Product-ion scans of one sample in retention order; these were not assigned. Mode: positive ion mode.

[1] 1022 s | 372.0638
(89.0596 | 43);(98.9841 | 1000);(123.1165 | 54);(174.9913 | 561);(207.8530 | 49);(255.1253 | 46);(309.3490 | 49)

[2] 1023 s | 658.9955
(98.9841 | 1000);(174.9917 | 238);(176.9886 | 233);(252.9962 | 78)

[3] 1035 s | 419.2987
(67.0155 | 129);(376.2581 | 1000);(376.3018 | 56)

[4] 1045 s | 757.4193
(431.2614 | 1000);(479.2272 | 179);(480.2366 | 576);(481.2440 | 881);(551.2859 | 555);(600.2604 | 220);(601.2693 | 231);(757.4167 | 140)

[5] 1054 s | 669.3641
(111.0416 | 56);(227.1245 | 47);(271.1504 | 59);(299.1808 | 55);(343.2077 | 953);(391.1733 | 236);(392.1822 | 544);(393.1905 | 1000);(463.2321 | 861);(512.2065 | 326);(513.2147 | 436);(669.3638 | 334)

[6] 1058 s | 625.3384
(155.0674 | 42);(183.0979 | 70);(199.0937 | 45);(255.1561 | 90);(299.1816 | 736);(304.1298 | 67);(305.1375 | 94);(347.1484 | 257);(348.1561 | 510);(349.1645 | 910);(393.1753 | 40);(419.2056 | 1000);(468.1806 | 363);(469.1884 | 563);(625.3380 | 451)

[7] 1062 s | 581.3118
(211.1294 | 106);(255.1558 | 432);(260.1048 | 58);(261.1111 | 116);(303.1225 | 162);(304.1300 | 429);(305.1378 | 818);(322.2223 | 98);(323.2255 | 49);(343.1897 | 159);(349.1474 | 99);(375.1794 | 1000);(393.1721 | 156);(424.1533 | 287);(425.1616 | 600);(581.3141 | 664)

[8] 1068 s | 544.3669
(74.0968 | 1000);(121.0314 | 97);(205.1248 | 54);(217.1614 | 156);(221.1195 | 57);(239.1300 | 52);(277.1805 | 42);(471.2791 | 438)

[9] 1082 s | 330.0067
(98.9842 | 1000);(174.9912 | 75);(280.0728 | 113)

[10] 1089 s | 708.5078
(439.1973 | 51);(495.2639 | 1000);(551.2441 | 42);(551.3262 | 724);(559.8143 | 45);(607.3868 | 251)

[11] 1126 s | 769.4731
(271.1518 | 70);(519.3123 | 69);(563.3398 | 1000);(612.3156 | 310);(613.3221 | 603);(769.4734 | 372)

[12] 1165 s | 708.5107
(439.1999 | 84);(495.2653 | 1000);(551.3283 | 794);(607.3915 | 234)

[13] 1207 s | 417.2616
(211.1296 | 200);(260.1040 | 194);(261.1119 | 593);(417.2626 | 1000)

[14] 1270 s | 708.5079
(439.2017 | 111);(495.2640 | 1000);(551.3264 | 803);(607.3883 | 247)

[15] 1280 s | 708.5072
(439.2012 | 118);(495.2640 | 1000);(551.3262 | 802);(607.3884 | 288)

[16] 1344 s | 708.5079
(439.2019 | 117);(495.2640 | 1000);(551.3264 | 788);(607.3885 | 275)

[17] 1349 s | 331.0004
(98.9842 | 1000);(174.9915 | 58);(176.9885 | 116)

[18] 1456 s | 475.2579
(57.0705 | 170);(67.9150 | 44);(251.0459 | 159);(289.0613 | 385);(307.0719 | 274);(307.1083 | 539);(345.1233 | 1000);(363.1334 | 789);(363.1717 | 600);(401.1860 | 766);(419.1926 | 557);(419.2448 | 57)

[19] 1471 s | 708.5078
(439.2013 | 120);(495.2639 | 1000);(551.3263 | 827);(607.3884 | 279)

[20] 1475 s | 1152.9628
(115.0863 | 1000);(159.0758 | 44);(323.2673 | 102);(337.2836 | 429);(338.2678 | 102);(355.2936 | 295);(560.4243 | 152);(561.4288 | 112);(599.4960 | 366)

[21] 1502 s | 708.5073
(439.2013 | 106);(495.2639 | 1000);(551.3264 | 793);(607.3885 | 257)

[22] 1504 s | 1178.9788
(115.0864 | 1000);(159.0755 | 51);(319.2732 | 111);(337.2832 | 593);(338.2658 | 136);(355.2941 | 335);(613.5120 | 395)

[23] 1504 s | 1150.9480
(115.0863 | 1000);(319.2733 | 102);(337.2833 | 513);(338.2661 | 133);(355.2941 | 359);(613.5125 | 397)

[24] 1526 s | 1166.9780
(115.0864 | 1000);(116.0703 | 45);(159.0760 | 49);(319.2724 | 108);(337.2837 | 625);(338.2673 | 155);(351.2987 | 106);(355.2937 | 283);(369.3094 | 51);(373.3047 | 45);(613.5116 | 446)

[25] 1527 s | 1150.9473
(115.0864 | 1000);(319.2732 | 99);(337.2834 | 470);(338.2676 | 113);(351.3001 | 89);(355.2933 | 250);(613.5132 | 333)

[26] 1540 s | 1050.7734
(86.0965 | 1000);(173.1272 | 217);(201.1227 | 318);(296.1952 | 417);(310.2105 | 166);(314.2053 | 279);(396.3816 | 431);(397.2427 | 243);(424.3765 | 257);(478.3016 | 270);(493.3981 | 795);(496.3087 | 196);(511.4056 | 177);(578.4849 | 395);(581.3974 | 191);(591.3831 | 484);(606.4800 | 188);(609.3943 | 690)

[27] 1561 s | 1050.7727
(86.0965 | 1000);(173.1276 | 213);(201.1225 | 329);(296.1954 | 378);(310.2111 | 167);(314.2056 | 309);(379.2321 | 182);(396.3817 | 315);(397.2428 | 246);(424.3768 | 273);(478.3005 | 239);(493.3979 | 700);(496.3113 | 205);(511.4088 | 169);(578.4865 | 421);(591.3837 | 412);(606.4808 | 180);(609.3939 | 575)

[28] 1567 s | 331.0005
(98.9842 | 1000);(174.9915 | 51);(176.9883 | 101)

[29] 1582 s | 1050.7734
(86.0966 | 1000);(173.1279 | 201);(201.1225 | 305);(296.1956 | 366);(310.2107 | 149);(314.2059 | 292);(379.2321 | 170);(396.3815 | 315);(397.2429 | 208);(424.3763 | 224);(478.3008 | 252);(493.3981 | 690);(496.3120 | 203);(511.4082 | 175);(578.4865 | 391);(591.3844 | 361);(606.4811 | 172);(609.3945 | 567)

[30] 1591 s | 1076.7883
(86.0965 | 1000);(173.1279 | 305);(201.1228 | 303);(296.1956 | 495);(310.2107 | 247);(314.2060 | 414);(397.2429 | 370);(409.2784 | 193);(422.3972 | 460);(450.3948 | 319);(478.3029 | 295);(496.3093 | 207);(519.4144 | 917);(537.4231 | 215);(591.3860 | 525);(604.5049 | 472);(609.3931 | 846);(632.4929 | 189)

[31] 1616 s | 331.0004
(98.9842 | 1000);(174.9913 | 41);(176.9884 | 100)

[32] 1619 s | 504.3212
(347.1390 | 86);(403.2017 | 1000);(459.2634 | 129)

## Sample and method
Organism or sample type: Vibrio lentus
MS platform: Q Exactive Plus
Preparation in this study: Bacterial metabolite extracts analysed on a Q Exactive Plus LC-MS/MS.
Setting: Wadden Sea isolate
Material: bacterial metabolite extract
Data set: microbeMASST submission MPI Bremen
Repository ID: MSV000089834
